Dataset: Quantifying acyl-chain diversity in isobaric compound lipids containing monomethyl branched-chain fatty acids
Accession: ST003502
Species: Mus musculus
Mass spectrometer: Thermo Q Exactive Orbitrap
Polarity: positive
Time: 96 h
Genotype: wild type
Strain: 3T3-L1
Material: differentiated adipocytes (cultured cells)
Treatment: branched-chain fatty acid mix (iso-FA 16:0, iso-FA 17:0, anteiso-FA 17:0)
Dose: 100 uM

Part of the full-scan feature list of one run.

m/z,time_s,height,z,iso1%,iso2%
405.2449,170,3.8e5,-,-,-
552.3526,170,2.5e5,-,-,-
432.2374,171,8.3e5,1,28,-
381.3105,171,6.1e5,1,27,-
297.1664,171,4.1e5,-,-,-
387.1795,172,5.8e5,1,28,-
734.5219,172,4.0e5,-,-,-
486.3629,172,3.7e5,-,-,-
653.9644,172,3.5e5,2,41,-
543.7209,172,3.1e5,-,-,-
631.9514,172,2.4e5,-,-,-
492.4040,172,2.3e5,-,-,-
340.2477,172,2.1e5,-,-,-
500.3785,173,1.7e6,1,26,-
293.1083,173,1.0e6,1,23,-
406.3519,173,4.8e5,-,-,-
778.0452,173,3.8e5,-,-,-
323.2422,173,3.1e5,-,-,-
464.3728,173,3.0e5,-,-,-
930.6460,173,2.9e5,-,-,-
588.4319,173,2.7e5,-,-,-
340.2688,173,2.7e5,-,-,-
551.3947,173,2.5e5,-,-,-
602.9305,173,2.1e5,-,-,-
580.4158,175,3.7e5,2,57,-
352.1818,175,3.3e5,-,-,-
558.4206,175,1.3e6,1,33,-
362.3257,175,9.2e5,1,22,-
631.4483,175,8.2e5,-,-,-
784.5511,175,5.2e5,2,83,-
376.2587,175,4.6e5,-,-,-
529.3807,175,4.3e5,-,-,-
609.4365,175,4.3e5,2,60,-
807.0661,175,4.2e5,-,-,-
653.4625,175,4.1e5,-,-,-
828.5777,175,4.0e5,-,-,-
857.5984,175,3.7e5,1,57,-
393.2861,175,3.7e5,-,-,-
548.3929,175,3.2e5,-,-,-
544.4059,175,3.1e5,1,31,-
